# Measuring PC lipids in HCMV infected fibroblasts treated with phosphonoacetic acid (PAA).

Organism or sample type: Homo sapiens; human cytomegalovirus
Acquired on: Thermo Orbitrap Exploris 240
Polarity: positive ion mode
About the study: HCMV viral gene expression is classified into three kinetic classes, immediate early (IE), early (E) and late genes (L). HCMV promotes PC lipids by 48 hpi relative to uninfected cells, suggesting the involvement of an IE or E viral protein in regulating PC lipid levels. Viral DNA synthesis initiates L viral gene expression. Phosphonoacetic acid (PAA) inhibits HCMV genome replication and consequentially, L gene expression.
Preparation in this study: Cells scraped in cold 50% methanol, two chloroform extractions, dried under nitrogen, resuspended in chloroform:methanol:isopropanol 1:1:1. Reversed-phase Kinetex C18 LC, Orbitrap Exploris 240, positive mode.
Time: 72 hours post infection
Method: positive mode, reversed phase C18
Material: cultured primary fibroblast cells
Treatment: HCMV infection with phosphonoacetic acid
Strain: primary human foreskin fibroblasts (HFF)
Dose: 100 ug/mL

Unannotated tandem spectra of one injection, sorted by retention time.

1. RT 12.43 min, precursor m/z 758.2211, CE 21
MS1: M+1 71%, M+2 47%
{"mzs": [758.222,299.061,203.085,415.036,355.071,359.028,503.107,281.051,429.089,221.085],
 "intensities": [100,30,19,17,13,12,12,12,10,9]}

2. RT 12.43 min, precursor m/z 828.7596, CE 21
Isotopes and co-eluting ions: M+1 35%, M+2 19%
{"mzs": [102.128,625.079,232.029,357.656,302.357,775.306,154.014,333.073,573.358,138.125],
 "intensities": [100,17,16,15,15,15,15,15,14,14]}

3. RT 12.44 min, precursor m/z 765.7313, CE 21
{"mzs": [102.128,103.131,88.112],
 "intensities": [100,14,8]}

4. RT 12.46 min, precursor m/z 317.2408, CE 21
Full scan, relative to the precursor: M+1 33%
{"mzs": [102.128,301.720,304.143,112.017],
 "intensities": [100,9,9,9]}

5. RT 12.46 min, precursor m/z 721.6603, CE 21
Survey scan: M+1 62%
{"mzs": [663.453,607.391,551.327,495.267,372.785,649.014,551.517,270.299,225.932,187.221],
 "intensities": [100,96,63,60,34,33,31,29,29,28]}

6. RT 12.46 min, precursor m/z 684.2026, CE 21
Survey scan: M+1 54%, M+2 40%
{"mzs": [684.202,429.088,355.070,359.029,341.018,239.095,221.085,281.050,73.047,225.042],
 "intensities": [100,38,29,24,9,9,8,6,5,5]}

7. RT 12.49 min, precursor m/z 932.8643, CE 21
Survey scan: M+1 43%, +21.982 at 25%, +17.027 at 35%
{"mzs": [932.870,171.839,736.231,392.714,205.196,156.147,370.958],
 "intensities": [100,5,5,5,5,4,4]}

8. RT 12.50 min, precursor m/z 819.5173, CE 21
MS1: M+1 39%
{"mzs": [156.175,517.763,99.862,815.994,156.138,89.902,116.835],
 "intensities": [100,79,64,63,57,54,52]}

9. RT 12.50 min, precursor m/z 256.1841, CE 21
{"mzs": [256.184,194.009,125.107],
 "intensities": [100,5,1]}

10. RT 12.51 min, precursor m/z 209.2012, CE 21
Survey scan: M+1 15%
{"mzs": [209.201,149.023,167.034],
 "intensities": [100,4,1]}

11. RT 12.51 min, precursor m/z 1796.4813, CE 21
{"mzs": [1796.484,221.084,355.070,299.061,225.043,239.095,281.052,429.089,359.028,341.018],
 "intensities": [100,19,17,12,12,10,9,7,7,5]}

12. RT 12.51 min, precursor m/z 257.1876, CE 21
{"mzs": [257.188,195.012,196.005,194.009,206.872,216.786],
 "intensities": [100,3,1,1,1,1]}
